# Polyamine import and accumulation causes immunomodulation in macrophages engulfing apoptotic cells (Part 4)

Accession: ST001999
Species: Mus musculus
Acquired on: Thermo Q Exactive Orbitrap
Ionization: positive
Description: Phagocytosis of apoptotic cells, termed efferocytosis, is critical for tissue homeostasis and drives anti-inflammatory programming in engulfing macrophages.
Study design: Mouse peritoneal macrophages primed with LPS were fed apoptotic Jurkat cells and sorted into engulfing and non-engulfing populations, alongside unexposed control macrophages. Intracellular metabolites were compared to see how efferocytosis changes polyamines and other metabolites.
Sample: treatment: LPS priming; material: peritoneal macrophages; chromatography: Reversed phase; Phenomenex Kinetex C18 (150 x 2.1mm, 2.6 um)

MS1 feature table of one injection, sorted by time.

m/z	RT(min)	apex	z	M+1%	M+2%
245.185	1.74	1.4e5	-	-	-
240.144	1.74	1.3e5	-	-	-
223.117	1.74	1.2e5	-	-	-
157.086	1.74	1.2e5	-	-	-
99.081	1.74	1.0e5	-	-	-
144.081	1.74	7.5e4	-	-	-
520.331	1.75	4.1e5	-	-	-
178.112	1.75	2.4e5	-	-	-
118.032	1.75	7.3e4	-	-	-
564.358	1.75	3.5e5	-	-	-
129.102	1.75	1.1e5	-	-	-
608.384	1.76	2.5e5	-	-	-
97.065	1.76	1.4e5	-	-	-
95.086	1.76	1.1e5	-	-	-
213.112	1.76	9.4e4	-	-	-
98.962	1.76	8.8e4	-	-	-
124.076	1.76	8.4e4	-	-	-
142.123	1.76	1.1e6	-	-	-
123.081	1.76	9.0e5	-	-	-
158.117	1.76	7.3e5	-	-	-
153.091	1.76	4.2e5	-	-	-
217.143	1.76	4.0e5	-	-	-
357.235	1.76	3.4e5	-	-	-
379.248	1.76	3.4e5	-	-	-
141.091	1.76	3.0e5	-	-	-
401.261	1.76	3.0e5	-	-	-
239.125	1.76	3.0e5	-	-	-
193.143	1.76	2.8e5	-	-	-
181.122	1.76	2.6e5	-	-	-
238.201	1.76	2.5e5	-	-	-
199.132	1.76	2.4e5	-	-	-
215.124	1.76	2.4e5	-	-	-
262.201	1.76	2.2e5	-	-	-
203.175	1.76	1.8e5	-	-	-
196.993	1.76	1.7e5	-	-	-
183.101	1.76	1.7e5	-	-	-
80.949	1.76	1.1e5	-	-	-
107.086	1.76	1.0e5	-	-	-
110.522	1.77	8.2e5	-	-	-
215.978	1.77	4.6e5	-	-	-
